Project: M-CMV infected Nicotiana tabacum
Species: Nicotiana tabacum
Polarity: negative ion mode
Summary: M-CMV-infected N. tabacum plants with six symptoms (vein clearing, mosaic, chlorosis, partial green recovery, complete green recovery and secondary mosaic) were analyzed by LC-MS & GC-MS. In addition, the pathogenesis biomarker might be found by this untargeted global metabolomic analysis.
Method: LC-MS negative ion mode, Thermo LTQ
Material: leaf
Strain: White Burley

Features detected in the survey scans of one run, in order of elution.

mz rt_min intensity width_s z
292.7 4.27 1.1e3 4 -
491.3 4.27 1.0e3 5 -
499.2 4.27 9.7e2 7 -
821.4 4.28 4.2e3 2 1
325.2 4.28 2.4e3 3 -
326.4 4.28 1.3e3 3 -
433.0 4.28 1.1e3 4 -
344.4 4.28 1.1e3 5 -
381.1 4.28 7.4e2 17 -
411.4 4.28 7.3e2 8 -
689.5 4.29 9.9e2 4 -
370.5 4.29 8.4e2 6 -
541.3 4.30 5.8e3 2 1
449.2 4.30 3.2e3 5 1
334.8 4.30 1.5e3 5 -
409.2 4.30 1.4e3 4 -
315.0 4.30 1.1e3 13 -
676.7 4.30 9.6e2 5 -
501.3 4.30 9.3e2 2 -
533.0 4.30 7.2e2 4 -
618.5 4.30 5.3e3 2 1
399.1 4.30 1.6e3 2 -
451.3 4.30 1.6e3 4 1
419.1 4.30 1.1e3 7 1
413.2 4.30 9.3e2 3 -
482.7 4.30 7.1e2 6 -
967.3 4.31 2.0e3 2 1
579.3 4.31 9.7e2 4 -
696.4 4.31 8.2e2 4 -
337.2 4.31 7.9e2 8 -
439.6 4.31 7.7e2 5 -
473.5 4.31 7.2e2 4 -
643.4 4.31 7.1e2 13 -
770.6 4.32 1.0e3 2 -
568.7 4.32 8.8e2 3 -
702.8 4.32 7.4e2 2 -
534.8 4.32 7.0e2 4 -
86.1 4.33 1.0e3 31 -
286.8 4.33 8.2e2 7 -
250.8 4.34 3.4e3 23 -
715.2 4.34 2.1e3 2 -
312.5 4.34 1.3e3 11 -
477.3 4.34 1.1e3 6 -
418.2 4.34 8.4e2 11 -
659.1 4.34 8.0e2 5 -
382.9 4.35 3.3e3 1 1
280.6 4.35 1.6e3 5 -
96.3 4.35 1.3e3 4 -
662.4 4.35 1.1e3 12 1
656.9 4.35 8.4e2 9 -
714.4 4.35 7.7e2 3 -
536.4 4.35 7.6e2 11 -
723.3 4.35 7.1e2 6 -
660.5 4.35 3.1e3 2 1
257.0 4.35 2.0e3 2 -
662.6 4.35 1.4e3 3 1
258.9 4.35 1.1e3 5 -
585.3 4.35 1.1e3 3 -
308.6 4.35 9.1e2 5 -
442.9 4.35 8.3e2 4 -
309.3 4.35 7.6e2 7 -
517.4 4.36 1.4e3 3 -
236.3 4.36 9.7e2 4 -
470.8 4.36 8.3e2 4 -
652.6 4.36 8.1e2 6 -
684.6 4.36 7.7e2 19 -
687.4 4.37 1.6e3 3 1
445.3 4.37 1.4e3 2 -
532.4 4.38 1.1e3 3 -
631.3 4.38 8.2e2 8 -
640.3 4.38 7.9e2 6 -
761.5 4.38 7.7e2 7 1
347.0 4.38 7.5e2 5 -
388.7 4.38 7.4e2 4 -
465.5 4.38 7.3e2 2 -
835.4 4.39 2.9e3 2 -
715.1 4.39 2.4e3 2 1
609.3 4.39 2.1e3 3 1
562.9 4.39 9.5e2 3 -
691.3 4.39 8.9e2 6 -
584.5 4.39 8.7e2 7 -
371.2 4.39 4.5e3 2 1
349.2 4.39 3.3e3 2 -
399.2 4.39 2.1e3 2 1
607.2 4.39 9.3e2 17 -
533.0 4.39 8.5e2 4 -
629.2 4.39 7.4e2 11 -
535.0 4.40 2.2e3 2 -
236.6 4.40 1.2e3 6 -
579.4 4.40 1.0e3 3 -
515.2 4.40 8.8e2 4 -
686.5 4.40 8.1e2 4 -
601.5 4.40 7.3e2 5 -
758.6 4.40 7.1e2 9 -
351.2 4.41 4.5e3 2 1
434.9 4.41 1.6e3 3 -
317.7 4.41 1.2e3 3 -
624.7 4.41 9.4e2 4 -
642.7 4.41 9.2e2 12 -
518.5 4.41 9.0e2 11 -
832.5 4.41 8.4e2 4 -
435.6 4.41 8.3e2 3 -
426.9 4.41 7.8e2 8 -
594.2 4.41 7.7e2 3 -
664.3 4.41 7.3e2 5 -
471.2 4.41 7.2e2 6 -
628.7 4.41 7.1e2 7 -
521.5 4.42 5.7e3 2 1
412.9 4.42 4.7e3 2 1
254.7 4.42 3.9e3 2 -
365.1 4.42 2.2e3 3 -
670.7 4.42 1.1e3 3 -
992.0 4.42 1.0e3 2 -
457.0 4.42 1.0e3 3 -
367.2 4.42 9.9e2 8 -
646.5 4.42 9.8e2 6 -
536.5 4.42 9.6e2 2 -
359.1 4.42 8.0e2 14 -
841.5 4.42 7.4e2 3 -
111.2 4.43 3.0e3 9 -
671.5 4.43 2.7e3 2 1
669.5 4.43 1.5e3 3 -
885.3 4.43 1.1e3 3 -
659.8 4.43 8.3e2 3 -
591.4 4.43 8.1e2 7 -
825.4 4.43 5.7e3 2 1
847.3 4.43 2.6e3 2 1
206.2 4.43 1.1e3 23 -
345.3 4.43 1.1e3 3 -
862.6 4.43 8.8e2 7 -
930.6 4.43 8.8e2 3 -
891.2 4.43 7.5e2 4 -
401.2 4.44 2.9e3 4 1
681.5 4.44 1.1e3 15 -
886.4 4.44 1.1e3 3 -
553.5 4.44 8.1e2 2 -
607.6 4.44 7.7e2 6 -
469.2 4.44 7.7e2 2 -
410.7 4.44 7.5e2 7 -
655.6 4.44 7.4e2 3 -
619.7 4.44 7.1e2 8 -
580.4 4.44 7.0e2 8 -
531.4 4.45 1.4e3 5 -
716.2 4.45 1.3e3 2 1
266.4 4.45 9.8e2 4 -
277.1 4.45 9.7e2 3 -
507.2 4.45 8.0e2 7 -
327.2 4.46 3.1e3 3 -
569.1 4.46 2.4e3 2 1
517.5 4.46 1.9e3 6 -
309.2 4.46 1.9e3 2 -
282.3 4.46 1.6e3 12 -
389.1 4.46 1.1e3 11 -
609.1 4.46 9.8e2 2 -
454.5 4.46 9.8e2 10 -
397.0 4.46 9.0e2 4 -
258.9 4.46 8.9e2 5 -
835.2 4.46 8.6e2 5 -
860.0 4.46 7.2e2 8 -
620.8 4.46 7.1e2 7 -
317.4 4.46 1.3e3 6 -
623.4 4.46 1.3e3 2 -
465.3 4.46 1.2e3 2 -
573.7 4.46 8.2e2 3 -
437.0 4.46 7.5e2 6 -
353.3 4.47 6.4e3 2 1
725.5 4.47 1.8e3 2 1
301.0 4.47 1.3e3 3 -
471.4 4.47 9.5e2 3 -
721.4 4.47 7.3e2 15 -
385.0 4.47 7.2e2 6 -
631.4 4.47 7.1e2 6 -
394.3 4.47 7.0e2 6 -
403.0 4.48 9.0e2 7 -
230.0 4.48 8.0e2 22 -
450.7 4.48 8.0e2 7 -
449.7 4.48 7.8e2 3 -
539.6 4.48 7.3e2 7 -
395.2 4.49 3.1e3 2 -
568.5 4.49 1.1e3 7 -
390.5 4.49 9.4e2 11 -
533.4 4.49 8.7e2 8 -
482.3 4.49 7.9e2 5 -
110.1 4.49 7.7e2 59 -
630.7 4.49 7.7e2 9 -
194.3 4.49 7.6e2 4 -
475.5 4.49 7.2e2 11 -
250.3 4.50 2.6e3 7 -
305.2 4.50 1.8e3 2 1
493.4 4.50 1.6e3 3 -
278.6 4.50 9.4e2 5 -
494.4 4.50 9.0e2 1 -
821.5 4.50 7.3e2 14 -
421.3 4.51 2.1e3 2 1
287.1 4.51 1.1e3 6 -
268.6 4.51 8.0e2 3 -
369.2 4.51 8.0e2 6 -
398.9 4.51 8.0e2 3 -
643.6 4.51 7.7e2 6 -
657.1 4.51 7.6e2 6 -
497.3 4.51 1.1e3 2 -
801.4 4.51 9.9e2 3 -
502.5 4.51 9.2e2 4 -
713.4 4.51 8.3e2 3 -
498.7 4.51 7.4e2 7 -
409.3 4.52 2.2e3 2 -
537.0 4.52 2.1e3 3 -
712.7 4.52 1.4e3 3 -
265.0 4.52 1.1e3 5 -
724.3 4.52 8.5e2 12 -
546.7 4.52 8.3e2 11 -
534.4 4.52 7.9e2 7 -
621.2 4.53 1.8e3 2 -
585.3 4.53 8.4e2 10 -
375.2 4.53 8.0e2 4 -
478.4 4.53 7.9e2 5 -
252.3 4.54 9.8e2 5 -
379.0 4.54 9.4e2 5 -
418.1 4.54 8.1e2 5 -
506.7 4.54 8.1e2 4 -
291.0 4.54 8.0e2 3 -
417.1 4.54 7.7e2 2 -
357.4 4.55 1.8e3 2 1
232.2 4.55 9.6e2 3 -
361.2 4.55 1.4e3 2 -
358.2 4.55 8.6e2 4 -
321.3 4.55 8.5e2 3 -
405.2 4.55 8.0e2 2 -
562.1 4.55 7.9e2 4 -
307.3 4.56 3.3e3 2 -
280.6 4.56 1.4e3 12 -
418.7 4.56 1.2e3 7 -
319.6 4.56 1.1e3 13 -
220.3 4.56 1.1e3 10 -
537.3 4.56 1.1e3 2 -
86.2 4.56 9.7e2 6 -
372.2 4.56 9.6e2 4 -
324.8 4.56 9.5e2 2 -
738.6 4.56 9.4e2 4 -
236.4 4.56 9.2e2 4 -
258.9 4.56 8.5e2 11 -
556.5 4.56 7.4e2 3 -
329.2 4.57 6.2e3 2 1
325.3 4.57 5.7e3 2 1
519.4 4.57 3.5e3 4 1
723.3 4.57 1.0e3 8 -
685.5 4.57 9.1e2 7 -
772.7 4.57 8.8e2 4 -
349.2 4.58 2.5e3 2 -
447.3 4.58 2.2e3 2 -
569.0 4.58 1.9e3 4 -
807.6 4.58 1.3e3 3 -
524.6 4.58 1.2e3 7 1
483.4 4.58 1.1e3 5 -
448.3 4.58 1.1e3 2 -
559.3 4.58 1.1e3 9 -
730.7 4.58 1.0e3 5 1
567.9 4.58 8.2e2 4 -
296.4 4.58 7.9e2 10 -
305.1 4.59 2.5e3 2 -
453.3 4.59 1.5e3 3 1
714.9 4.59 1.1e3 7 -
432.9 4.59 1.1e3 2 -
808.3 4.59 8.8e2 9 -
463.5 4.59 7.0e2 6 -
264.4 4.59 1.3e3 13 -
561.4 4.59 1.1e3 7 -
451.3 4.59 9.8e2 4 -
364.7 4.59 9.8e2 12 -
388.7 4.59 8.3e2 6 -
415.2 4.59 8.2e2 12 -
848.6 4.59 7.2e2 7 -
416.7 4.59 7.0e2 3 -
539.4 4.61 1.8e3 2 -
296.8 4.61 1.4e3 5 -
661.5 4.61 9.3e2 10 -
727.6 4.61 7.0e2 8 -
691.2 4.62 1.1e3 8 1
555.1 4.62 1.0e3 2 -
441.1 4.62 9.9e2 5 -
431.5 4.62 8.1e2 2 -
809.0 4.62 7.5e2 3 -
676.1 4.62 7.2e2 4 -
690.8 4.63 1.3e3 5 -
433.3 4.63 1.2e3 3 -
82.4 4.63 7.4e2 4 -
359.3 4.63 2.5e3 3 1
601.2 4.63 2.3e3 3 1
315.0 4.63 1.0e3 18 -
482.6 4.63 8.5e2 6 -
431.1 4.63 8.1e2 10 -
768.4 4.63 7.1e2 3 -
583.1 4.64 3.8e3 3 1
289.1 4.64 2.1e3 3 -
623.4 4.64 1.1e3 5 -
355.4 4.64 1.0e3 2 -
405.2 4.64 9.5e2 3 -
290.3 4.64 9.5e2 2 -
402.8 4.64 8.6e2 7 -
614.1 4.64 8.5e2 3 -
704.3 4.64 8.5e2 10 1
689.2 4.64 8.2e2 3 -
697.0 4.64 7.8e2 4 -
642.4 4.65 1.4e3 3 1
385.0 4.65 1.2e3 5 -
361.3 4.65 1.1e3 3 -
835.5 4.65 9.3e2 4 -
644.5 4.65 9.1e2 5 -
323.3 4.66 2.6e3 2 -
350.8 4.66 1.3e3 8 -
247.1 4.66 8.8e2 9 -
635.7 4.66 8.0e2 7 -
414.8 4.66 7.5e2 3 -
111.0 4.67 2.0e3 9 -
211.1 4.67 2.0e3 4 -
489.3 4.67 1.1e3 4 -
362.8 4.67 8.4e2 6 -
502.6 4.67 7.0e2 8 -
563.3 4.68 1.7e3 3 -
573.3 4.68 1.2e3 4 -
607.1 4.68 1.0e3 10 1
484.8 4.68 9.6e2 14 -
600.4 4.68 9.1e2 2 -
678.8 4.68 8.6e2 11 -
668.6 4.68 8.5e2 6 -
647.4 4.68 7.8e2 14 -
174.2 4.68 5.4e3 2 -
747.4 4.68 1.9e3 2 1
577.3 4.68 1.5e3 3 -
206.2 4.68 1.1e3 8 -
624.5 4.68 9.7e2 5 -
641.3 4.68 8.7e2 10 -
548.9 4.68 7.9e2 3 -
307.2 4.69 1.6e3 2 -
609.5 4.69 1.2e3 2 -
286.9 4.69 9.9e2 4 -
807.8 4.69 9.9e2 4 -
367.2 4.69 9.5e2 17 -
462.5 4.69 8.3e2 10 -
320.7 4.69 8.3e2 6 -
202.1 4.69 7.9e2 5 -
780.9 4.69 7.2e2 10 -
598.5 4.69 7.1e2 5 -
699.0 4.70 4.6e3 2 1
699.9 4.70 2.0e3 2 1
597.6 4.70 1.1e3 7 -
459.3 4.71 1.9e3 2 -
560.6 4.71 1.0e3 6 -
689.5 4.71 1.0e3 11 1
381.1 4.71 7.6e2 6 -
312.5 4.72 1.4e3 7 -
565.3 4.72 1.3e3 5 -
337.2 4.72 1.2e3 4 -
566.4 4.72 7.8e2 6 -
807.5 4.72 7.6e2 5 -
463.5 4.72 7.1e2 3 -
144.2 4.72 3.0e3 7 -
499.4 4.72 1.8e3 5 -
228.9 4.73 5.8e3 62 -
683.5 4.73 2.5e3 5 1
357.4 4.73 2.4e3 2 1
652.5 4.73 1.0e3 3 1
238.3 4.73 8.2e2 5 -
240.1 4.73 7.0e2 13 -
209.1 4.74 1.6e3 9 -
629.4 4.74 1.1e3 4 -
755.5 4.74 1.1e3 4 1
714.1 4.74 1.0e3 3 -
737.3 4.74 1.0e3 5 -
500.5 4.74 1.0e3 3 -
373.4 4.74 9.6e2 5 -
333.3 4.75 3.2e3 4 -
86.1 4.75 1.2e3 7 -
524.4 4.75 9.7e2 6 -
846.5 4.75 7.9e2 5 -
335.5 4.75 7.8e2 5 -
480.8 4.75 7.7e2 7 -
412.6 4.75 7.4e2 4 -
270.3 4.76 1.9e3 3 -
523.4 4.76 1.6e3 3 -
349.2 4.76 9.7e2 4 -
567.5 4.76 8.2e2 3 -
604.2 4.76 7.1e2 2 -
399.0 4.76 2.0e3 3 -
261.2 4.76 1.1e3 3 -
660.3 4.76 7.4e2 10 -
569.1 4.77 5.9e3 2 1
586.5 4.77 3.0e3 2 -
589.0 4.77 1.3e3 3 -
461.3 4.77 1.2e3 2 -
666.0 4.77 1.1e3 5 -
820.3 4.77 1.1e3 9 -
631.3 4.77 9.5e2 3 -
420.9 4.77 9.1e2 3 -
609.0 4.78 1.8e3 3 -
549.0 4.78 1.7e3 5 -
568.6 4.78 1.4e3 10 -
415.0 4.78 9.6e2 12 -
820.8 4.78 7.4e2 9 -
860.5 4.78 7.3e2 4 -
